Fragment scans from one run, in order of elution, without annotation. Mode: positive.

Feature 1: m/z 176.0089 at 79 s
[97.9934,177];[99.9863,75];[101.0036,74];[106.9997,218];[107.9933,62];[108.9955,43];[116.0054,999];[117.0042,58];[118.0000,77];[125.0121,154]
[126.0090,85];[137.0007,167];[138.0013,76];[146.0064,498];[147.0067,166]

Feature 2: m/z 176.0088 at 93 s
[97.9942,179];[99.9906,31];[101.0041,113];[106.9993,207];[107.9967,63];[108.9917,68];[116.0055,999];[117.0032,145];[125.0102,207];[126.0131,32]
[137.0024,174];[137.9992,33];[145.9838,34];[146.0062,534];[147.0033,132];[147.9989,99]

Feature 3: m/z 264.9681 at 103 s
[176.9660,157];[203.9717,113];[204.9635,525];[206.0987,199];[250.1260,999];[264.9667,178]

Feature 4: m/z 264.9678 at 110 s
[117.0655,132];[152.0538,252];[158.9534,271];[176.9704,301];[180.0779,215];[186.9520,122];[204.9636,471];[205.9634,122];[206.0995,126];[206.9584,164]
[250.1238,999]

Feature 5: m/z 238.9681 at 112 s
[135.0278,51];[142.0874,74];[162.9764,133];[180.9824,109];[224.1102,999]

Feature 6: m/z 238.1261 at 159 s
[97.0102,211];[99.0243,54];[106.0641,54];[114.0412,43];[128.0558,42];[132.0871,41];[140.0549,71];[151.0380,40];[152.0591,44];[153.0557,61]
[158.0646,81];[180.9842,51];[192.0869,47];[220.0778,72];[238.1264,999]

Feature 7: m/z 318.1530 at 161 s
[91.0581,30];[105.0713,68];[117.0702,34];[121.0634,33];[125.0392,25];[126.0020,34];[135.0230,25];[135.0835,28];[139.0573,31];[142.0772,33]
[147.0821,34];[152.0533,78];[162.9732,64];[166.0728,43];[168.0482,151];[173.0949,29];[180.9836,64];[181.0892,26];[198.9954,34];[214.0570,23]
[225.0877,32];[240.9877,32];[280.1013,75];[298.1120,28];[300.0894,36];[302.1526,31];[316.1293,34];[318.1527,999]

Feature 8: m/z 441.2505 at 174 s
[99.0131,205];[126.0367,282];[140.0529,657];[141.0605,439];[152.0535,192];[153.0569,187];[166.0694,327];[180.0840,161];[192.0846,202];[194.0986,181]
[210.0949,331];[224.1102,479];[226.0901,148];[254.1220,627];[255.1244,262];[306.1508,151];[310.1455,179];[372.1983,183];[390.2126,217];[404.2256,380]
[405.2315,159];[406.2399,160];[421.2255,162];[422.2369,999];[423.2392,379];[438.2290,237];[439.2321,657];[441.2498,878]

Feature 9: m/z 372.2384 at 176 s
[105.0696,105];[129.0692,81];[135.0330,83];[137.0421,106];[143.0881,90];[152.0520,71];[159.1198,113];[166.0689,76];[168.0477,117];[169.0454,65]
[180.0821,83];[192.0836,138];[203.0775,85];[216.0844,95];[220.0801,104];[228.0849,75];[230.0972,87];[238.1228,88];[288.1757,132];[290.1637,81]
[324.1749,91];[338.2011,83];[340.2095,97];[341.2097,74];[356.2053,99];[362.1981,113];[370.2172,158];[372.2381,999]

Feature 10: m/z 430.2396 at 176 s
[101.0228,46];[135.0782,46];[140.0523,82];[143.0832,62];[154.0662,34];[168.0475,40];[180.0891,58];[181.0962,46];[185.1159,45];[225.0854,59]
[304.1453,31];[314.1586,38];[392.2455,37];[393.2357,36];[410.2378,33];[428.2271,74];[430.2387,999]

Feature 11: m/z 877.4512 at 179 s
[141.0358,47];[224.1097,59];[250.1256,47];[356.2040,131];[357.2088,43];[358.2184,54];[359.2260,36];[370.2202,52];[372.2365,580];[373.2384,145]
[374.2395,32];[388.2307,174];[390.2469,498];[391.2495,212];[392.2470,33];[404.2225,41];[406.2433,395];[407.2433,116];[408.2576,999];[409.2608,258]
[410.2577,97];[422.2336,30];[470.2061,75]

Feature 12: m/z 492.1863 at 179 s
[97.0104,52];[99.0267,108];[105.0718,90];[141.0726,52];[142.0773,52];[145.1013,89];[151.0591,54];[152.0540,106];[159.1133,53];[168.0467,141]
[187.1468,61];[205.0884,81];[232.1239,85];[290.1824,66];[370.2223,89];[372.2367,999];[373.2396,169];[374.2381,59];[394.2164,297];[395.2215,150]
[396.2189,57];[404.2296,101];[412.2234,66];[413.2277,52];[472.2194,82];[489.2432,52];[490.2339,135];[492.1855,294]

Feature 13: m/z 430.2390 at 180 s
[105.0695,39];[109.0638,25];[120.0874,26];[131.0895,28];[140.0543,26];[153.0546,42];[160.1165,46];[162.0521,98];[168.0472,40];[208.0781,40]
[227.1091,25];[273.1494,34];[333.1586,42];[340.2074,32];[351.1736,28];[372.2318,32];[376.2328,28];[390.2201,44];[392.2330,35];[394.2406,34]
[410.2475,44];[428.2249,99];[430.2392,999]

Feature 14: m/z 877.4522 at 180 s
[141.0361,44];[166.0678,40];[168.0483,56];[222.0939,52];[224.1071,41];[238.1247,91];[340.2127,63];[356.2038,48];[357.2043,62];[358.2192,99]
[372.2334,486];[373.2388,118];[388.2301,92];[389.2315,43];[390.2460,487];[391.2504,192];[392.2436,71];[404.2269,143];[406.2407,378];[407.2433,170]
[408.2574,999];[409.2579,307];[410.2579,82];[424.2531,62];[430.2289,41];[460.2222,43];[470.2033,53];[471.2076,42]

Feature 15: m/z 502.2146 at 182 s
[97.0107,145];[119.0881,110];[140.0542,165];[141.0580,118];[152.0533,302];[153.0600,168];[166.0679,136];[167.0388,125];[168.0480,999];[169.0547,293]
[171.1200,157];[178.0681,144];[179.0780,131];[181.0941,110];[194.0627,169];[197.0886,183];[208.0816,202];[250.1306,168];[252.0701,119];[276.1379,137]
[372.2415,132];[388.2338,111];[404.2272,160];[406.2390,127];[422.2350,168];[484.2094,170];[486.2318,125];[500.2099,217]

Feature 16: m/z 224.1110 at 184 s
[97.0113,122];[123.0789,39];[125.0425,53];[143.0749,39];[149.0328,40];[152.0561,45];[153.0602,41];[165.1285,43];[180.0868,41];[206.0621,39]
[208.0767,74];[224.1115,999]

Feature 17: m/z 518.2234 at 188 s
[131.0851,81];[152.0529,301];[153.0603,299];[154.0674,64];[166.0688,79];[168.0479,360];[169.0527,69];[194.0620,80];[195.0722,257];[208.0790,182]
[220.0791,66];[233.0847,84];[234.0935,113];[248.1101,135];[354.1875,73];[370.1131,120];[372.1980,94];[386.2129,144];[404.2258,167];[434.1783,94]
[452.1937,75];[466.2104,292];[467.2088,72];[484.2177,833];[485.2212,210];[486.2136,101];[500.2087,71];[518.2227,999]

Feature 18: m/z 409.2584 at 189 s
[97.0109,69];[105.0706,55];[117.0719,55];[121.1009,49];[133.0999,44];[140.0519,54];[145.1000,39];[159.1163,38];[166.0693,46];[178.0682,33]
[183.1122,33];[194.1003,48];[224.1086,80];[268.1368,68];[269.1414,40];[357.2062,49];[358.2167,48];[372.2352,227];[373.2377,71];[374.2169,47]
[388.2294,36];[389.2344,86];[390.2464,999];[391.2495,240];[392.2423,66];[406.2401,70];[407.2445,245];[409.2588,87]

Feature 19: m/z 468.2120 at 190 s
[140.0530,57];[152.0533,40];[166.0687,45];[168.0474,147];[178.0685,35];[180.0839,39];[208.0797,37];[224.1107,34];[238.0894,32];[372.2365,999]
[373.2380,151];[390.2449,39];[466.2051,49];[468.2154,45]

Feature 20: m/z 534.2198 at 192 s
[97.0101,73];[106.0685,67];[135.0293,80];[152.0508,204];[154.0683,76];[156.0485,87];[166.0714,95];[168.0476,999];[169.0546,339];[170.0546,70]
[178.0687,66];[180.0494,73];[182.0627,68];[184.0463,101];[198.0592,137];[208.0789,346];[220.0825,101];[224.1115,70];[226.0858,115];[238.0909,101]
[250.0943,76];[304.1778,68];[356.2047,68];[374.2478,104];[404.1155,69];[500.2130,330];[501.2163,73];[534.2184,636]

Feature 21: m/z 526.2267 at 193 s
[140.0527,123];[143.0889,48];[147.1206,45];[166.0674,95];[183.1191,49];[190.0886,85];[190.1573,47];[208.0832,49];[220.0804,83];[235.0999,48]
[242.0867,46];[242.1893,81];[342.2465,66];[374.2717,110];[375.2525,71];[384.2484,68];[414.2583,138];[414.3275,53];[415.2663,68];[524.2139,107]
[526.2263,999]

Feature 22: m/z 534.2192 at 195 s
[98.0188,56];[117.0718,60];[119.0878,59];[138.0404,58];[140.0534,76];[152.0520,169];[153.0595,116];[166.0716,62];[168.0486,905];[169.0553,396]
[170.0450,57];[180.0455,103];[182.0654,67];[194.0630,100];[208.0802,231];[209.0807,61];[218.0992,93];[220.0798,97];[226.0867,57];[250.0861,63]
[318.1608,60];[370.1870,66];[372.1876,60];[454.2217,86];[482.2023,83];[500.2135,215];[501.2162,100];[534.2190,999]

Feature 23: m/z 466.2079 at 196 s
[138.0365,63];[139.0447,81];[140.0527,100];[147.0818,63];[152.0530,124];[153.0599,120];[154.0697,65];[166.0312,65];[166.0689,208];[168.0479,999]
[169.0547,95];[180.0465,65];[182.0615,62];[196.0764,77];[208.0781,231];[220.0773,77];[222.0579,88];[224.1122,260];[236.0728,112];[254.0828,84]
[272.0936,58];[372.2392,250];[386.2125,64];[388.2272,66];[402.1710,70];[434.1819,63];[450.2077,91];[466.2092,645]

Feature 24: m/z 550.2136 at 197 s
[105.0687,46];[124.0229,35];[140.0575,37];[152.0500,52];[153.0227,75];[154.0651,33];[159.1152,35];[166.0661,49];[168.0477,999];[169.0506,195]
[170.0455,58];[178.0676,40];[198.0589,35];[210.0928,32];[218.0641,32];[224.1119,64];[232.1111,51];[288.0924,33];[346.0970,36];[388.2378,43]
[468.2154,38];[516.2097,151];[517.2084,64];[518.2093,34];[548.2189,51];[550.2125,427]

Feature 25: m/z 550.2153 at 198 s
[119.0844,34];[140.0525,36];[149.0924,30];[152.0485,53];[166.0696,32];[167.0398,33];[168.0475,999];[169.0501,103];[169.1012,35];[170.0412,99]
[178.0686,42];[184.0368,38];[192.0821,36];[194.1123,42];[208.0830,35];[224.1086,36];[346.0771,31];[516.2067,117];[517.2100,47];[532.2753,34]
[547.1854,35];[548.2041,41];[550.2129,238]

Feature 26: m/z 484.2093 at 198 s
[97.0096,39];[125.9997,64];[140.0530,61];[151.0441,41];[152.0527,98];[153.0608,108];[156.0470,71];[166.0688,94];[168.0483,999];[169.0522,136]
[173.0987,46];[180.0495,81];[184.0429,102];[190.0657,63];[192.0834,60];[194.0646,51];[194.0985,38];[208.0789,87];[220.0790,77];[232.0794,58]
[234.0917,40];[236.0794,47];[398.1366,41];[404.2263,39];[454.2208,42];[466.1924,49];[482.2410,44];[484.2146,106]

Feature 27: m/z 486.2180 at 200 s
[105.0693,40];[140.0523,59];[152.0530,145];[153.0236,51];[153.0611,44];[156.0495,51];[166.0339,60];[166.0687,108];[167.0415,41];[168.0482,999]
[169.0544,197];[170.0493,78];[178.0693,42];[180.0463,69];[181.0558,86];[182.0635,43];[184.0422,47];[194.0666,44];[208.0811,63];[214.0532,54]
[221.0823,44];[222.0587,56];[224.0751,40];[226.0905,43];[238.0897,56];[454.2242,42];[484.2215,71];[486.2146,106]

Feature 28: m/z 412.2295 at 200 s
[129.0726,88];[167.0684,136];[168.0500,85];[180.0480,83];[180.0865,74];[196.0787,63];[315.1664,82];[391.2528,70];[392.2216,96];[410.2178,84]
[410.2529,121];[412.2286,999]

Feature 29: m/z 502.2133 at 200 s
[106.0641,63];[152.0526,82];[153.0571,158];[156.0494,109];[166.0335,55];[166.0718,65];[167.0356,57];[168.0482,999];[169.0529,143];[170.0257,56]
[170.0429,110];[180.0471,55];[184.0415,92];[194.0623,63];[196.0440,68];[198.0579,70];[222.0588,54];[230.0971,60];[238.0910,88];[254.0819,80]
[280.0986,62];[370.2189,93];[404.2222,59];[454.2108,66];[468.2168,76];[470.1808,55];[500.1953,82];[502.2113,138]

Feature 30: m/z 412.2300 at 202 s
[105.0671,51];[140.0546,96];[152.0531,75];[168.0524,92];[178.0608,47];[194.0672,82];[223.1523,48];[288.0915,49];[333.1694,52];[410.2329,95]
[412.2285,999]

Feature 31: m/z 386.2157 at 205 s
[131.0852,33];[140.0523,31];[171.1170,31];[340.2118,53];[370.2209,124];[372.2372,999]

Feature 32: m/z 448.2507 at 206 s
[99.0275,119];[131.0851,263];[138.0421,131];[140.0530,408];[148.1141,127];[149.1015,126];[152.0554,164];[154.0302,138];[161.1340,116];[166.0690,359]
[168.0481,125];[180.0839,173];[217.1019,143];[224.1105,117];[235.1179,172];[286.1403,126];[318.1491,118];[354.1891,119];[356.2023,141];[370.2242,185]
[372.2363,741];[388.2329,323];[389.2299,121];[390.2491,315];[418.2041,120];[430.2806,116];[446.2419,461];[448.2503,999]

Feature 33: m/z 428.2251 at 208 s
[191.1082,37];[231.1342,48];[246.0922,72];[272.1122,151];[273.1129,36];[347.1702,32];[378.1906,43];[379.1927,33];[380.2008,48];[382.2308,31]
[388.2321,84];[396.1955,43];[410.2144,999];[411.2159,217];[412.2181,67];[426.2049,45];[428.2243,626]

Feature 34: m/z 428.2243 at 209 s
[132.0913,38];[168.0484,67];[194.1225,38];[217.1216,34];[220.0785,49];[224.1111,33];[231.1412,32];[246.0921,53];[272.1092,92];[273.1107,48]
[297.1818,50];[299.2008,68];[312.1446,57];[329.1568,75];[330.1539,30];[379.1830,38];[380.2045,82];[381.1984,43];[388.2303,93];[396.1939,44]
[410.2138,999];[411.2171,297];[411.2887,36];[412.2117,95];[426.2083,65];[428.2249,650]

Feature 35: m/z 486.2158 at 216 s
[126.0016,46];[131.0820,35];[138.0383,57];[140.0535,76];[152.0522,67];[153.0233,43];[153.0589,38];[156.0454,43];[166.0325,109];[167.0392,65]
[167.0729,53];[168.0479,999];[169.0533,140];[170.0428,46];[178.0671,63];[180.0489,64];[181.0614,49];[182.0654,46];[184.0416,68];[194.0604,46]
[208.0807,63];[210.0947,38];[214.0534,55];[218.0641,53];[220.0778,48];[222.0576,63];[238.0875,80];[486.2145,187]

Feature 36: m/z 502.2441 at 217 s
[133.1018,96];[138.0361,73];[140.0526,80];[152.0547,185];[153.0596,88];[154.0630,98];[156.0421,69];[166.0682,101];[167.0702,89];[168.0477,999]
[169.0549,144];[170.0452,72];[178.0698,77];[180.0834,88];[182.0642,65];[192.0833,72];[193.0927,158];[208.0800,292];[209.0887,77];[218.0699,77]
[226.0909,80];[238.0885,72];[239.0900,71];[254.0862,106];[287.1411,77];[390.2480,97];[402.2083,80];[468.2374,64]

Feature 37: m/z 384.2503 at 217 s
[97.0086,623];[105.0692,999];[117.0722,381];[123.0252,400];[131.0887,415];[133.0674,371];[136.9727,430];[145.1002,465];[147.1155,583];[148.1112,366]
[154.0791,509];[157.0992,885];[165.1281,366];[166.0690,445];[168.0488,529];[178.0763,490];[179.0802,509];[180.0836,594];[185.1012,386];[187.1101,757]
[220.1102,425];[239.1488,440];[273.1372,514];[275.1451,588];[354.1912,959];[355.1940,633];[356.2116,816];[384.2504,747]

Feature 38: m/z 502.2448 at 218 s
[126.0022,83];[150.0373,67];[151.0451,67];[152.0525,158];[153.0591,108];[154.0666,87];[166.0687,108];[168.0485,999];[169.0542,228];[170.0476,133]
[175.0452,75];[180.0482,117];[180.0833,68];[181.0954,99];[194.0652,77];[208.0791,238];[221.0825,95];[226.0900,295];[236.0708,70];[238.0900,120]
[254.0859,78];[289.1286,70];[316.1437,72];[360.1193,66];[390.2396,69];[420.2175,64];[436.2108,73];[468.2386,113]

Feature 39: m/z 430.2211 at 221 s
[131.0890,67];[146.0979,72];[161.0589,56];[162.0531,999];[163.0563,118];[166.0683,105];[194.0988,62];[224.1116,84];[257.1503,95];[272.1224,74]
[274.1032,199];[285.1830,55];[292.1393,53];[302.1584,55];[314.1220,53];[337.1929,58];[365.2047,58];[382.2047,108];[384.1562,66];[384.2144,53]
[390.2484,70];[410.2177,77];[412.2107,87];[428.2328,126];[430.2207,571]

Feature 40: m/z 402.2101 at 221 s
[105.0691,44];[115.0541,32];[117.0697,38];[129.0691,33];[131.0852,57];[133.1011,33];[134.0981,33];[140.0536,47];[145.0993,41];[152.0539,80]
[155.0836,36];[166.0691,139];[178.0690,34];[180.0838,35];[181.0928,46];[192.0840,41];[250.1268,102];[340.2116,44];[356.2029,35];[370.2194,31]
[372.2366,999];[388.2301,145]

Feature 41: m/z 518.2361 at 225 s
[152.0536,80];[153.0613,65];[154.0710,76];[168.0485,999];[169.0530,72];[170.0449,122];[178.0707,115];[179.0749,52];[181.0595,54];[194.1010,53]
[196.0791,139];[208.0805,57];[210.0929,57];[218.0647,51];[220.0798,47];[224.1126,53];[230.1071,75];[238.0897,50];[242.0817,94];[250.0898,49]
[302.1125,58];[338.1871,46];[354.1147,54];[388.1364,65];[450.2110,65];[484.2163,75];[485.2314,69];[518.2291,87]

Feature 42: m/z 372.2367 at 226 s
[128.0605,75];[129.0654,45];[131.0861,53];[133.1025,61];[144.0883,51];[147.1185,64];[157.0958,127];[167.0841,63];[168.0477,54];[203.1411,73]
[211.1988,45];[215.1089,72];[223.1487,68];[240.1373,55];[240.1743,67];[242.1547,70];[258.1830,103];[268.2633,999];[269.2640,296];[270.1881,46]
[272.2023,147];[288.2005,49];[290.2086,59];[340.2250,59];[341.2106,48];[354.2415,131];[370.2185,54];[372.2347,237]

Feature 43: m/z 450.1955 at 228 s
[150.0360,84];[151.0461,80];[152.0521,146];[168.0477,999];[169.0541,101];[178.0684,272];[180.0455,99];[180.0826,89];[184.0411,101];[190.0664,101]
[192.0492,82];[192.0828,113];[194.0648,127];[206.1014,80];[208.0816,229];[208.1157,99];[220.0790,116];[236.0772,98];[238.0871,105];[246.0925,78]
[272.1040,82];[304.1377,78];[310.1464,117];[316.1391,200];[321.1482,92];[417.2219,92];[420.2151,111];[450.1992,105]

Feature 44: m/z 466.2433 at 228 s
[131.0863,82];[148.0762,105];[152.0528,205];[153.0251,82];[153.0610,149];[156.0454,78];[166.0302,136];[166.0674,130];[168.0481,999];[169.0520,102]
[178.0667,150];[179.0706,78];[180.0806,102];[184.0419,129];[194.0628,128];[208.0788,127];[216.0843,90];[218.0598,82];[222.0942,76];[234.0689,90]
[238.0902,130];[370.1823,85];[387.2549,76];[400.2274,120];[434.2239,82];[436.2202,76];[464.2293,172];[466.2464,333]

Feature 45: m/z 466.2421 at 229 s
[97.0097,84];[105.0695,104];[109.0687,88];[125.0303,82];[126.0026,86];[147.1140,93];[152.0521,203];[153.0249,76];[153.0611,109];[154.0651,80]
[166.0691,116];[168.0470,999];[169.0549,171];[181.0551,78];[184.0436,151];[194.0630,145];[196.0814,82];[208.0805,127];[218.0995,86];[220.0783,78]
[224.1155,82];[236.0739,106];[254.0826,101];[386.2488,93];[391.1567,99];[402.2164,104];[434.2238,150];[466.2451,230]

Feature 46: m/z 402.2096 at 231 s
[91.0534,58];[95.0491,143];[97.0106,68];[105.0683,61];[117.0695,40];[119.0825,51];[124.0199,40];[129.0705,46];[131.0844,42];[137.0417,60]
[138.0373,76];[140.0524,78];[143.0841,82];[152.0521,81];[153.0586,83];[161.0957,123];[166.0689,252];[178.0687,89];[180.0846,65];[192.0854,77]
[194.0994,59];[206.0993,74];[207.1077,55];[276.1418,999];[277.1439,156];[356.2023,57];[372.2341,151];[388.2294,157]

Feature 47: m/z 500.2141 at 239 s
[105.0724,106];[131.0846,193];[152.0534,489];[153.0611,634];[154.0645,196];[168.0473,268];[180.0491,122];[195.0717,459];[196.0755,211];[208.0791,245]
[227.0598,138];[232.0767,115];[234.0938,241];[248.1082,158];[290.1187,105];[302.1557,165];[336.1765,199];[354.1892,378];[369.2073,102];[370.1147,362]
[372.1987,127];[386.2139,582];[387.2180,185];[434.1838,243];[466.2089,999];[467.2096,444];[468.1961,133];[500.2135,355]

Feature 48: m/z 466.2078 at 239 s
[131.0845,39];[138.0355,37];[140.0513,38];[145.1004,30];[152.0541,68];[153.0242,57];[153.0601,51];[160.0233,39];[161.0958,42];[166.0662,44]
[167.0416,40];[168.0475,999];[169.0560,42];[178.0670,64];[180.0503,30];[180.0829,41];[184.0414,62];[194.0626,118];[206.0633,34];[208.0794,57]
[218.0652,57];[236.0739,78];[237.0823,36];[254.0841,120];[337.1839,32];[464.2278,46]

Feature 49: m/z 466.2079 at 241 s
[126.0019,56];[131.0846,45];[138.0379,74];[143.0863,45];[145.1015,45];[152.0518,125];[153.0274,66];[153.0609,80];[156.0473,138];[161.0979,61]
[166.0311,61];[167.0395,74];[168.0482,999];[178.0676,79];[180.0847,58];[182.0665,52];[184.0413,57];[190.0678,50];[194.0630,109];[208.0780,97]
[218.0640,45];[220.0807,49];[222.0925,42];[235.1659,58];[236.0749,73];[254.0844,111];[266.0865,46];[464.2296,105]

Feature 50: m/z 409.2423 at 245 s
[120.0845,60];[124.0253,45];[129.0684,39];[138.0363,96];[139.0410,35];[140.0528,37];[141.0544,40];[150.0368,42];[152.0558,66];[153.0605,64]
[154.0658,48];[166.0690,284];[167.0712,117];[168.0670,73];[178.0709,76];[192.0845,48];[195.1026,45];[276.1433,94];[277.1438,42];[356.2048,39]
[373.2384,37];[374.2391,59];[375.2164,41];[389.2327,59];[390.2418,69];[406.2409,181];[407.2439,999];[409.2458,54]

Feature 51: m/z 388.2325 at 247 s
[97.0098,35];[99.0262,32];[105.0708,54];[107.0857,31];[111.0262,31];[117.0694,73];[129.0695,47];[131.0860,69];[132.0796,30];[134.0954,29]
[140.0526,53];[143.0847,31];[145.1017,49];[147.0262,34];[152.0546,52];[153.0606,41];[155.0859,39];[157.1035,32];[162.0914,38];[169.0997,32]
[178.0692,43];[289.1612,31];[338.1888,34];[338.2156,37];[356.2034,66];[370.2235,71];[372.2379,46];[388.2324,999]

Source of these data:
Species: Cyanobacteria
Mass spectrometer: maXis
Title: Cyanobacteria Plate 32 33 34
Tags: cyanobacterial extracts
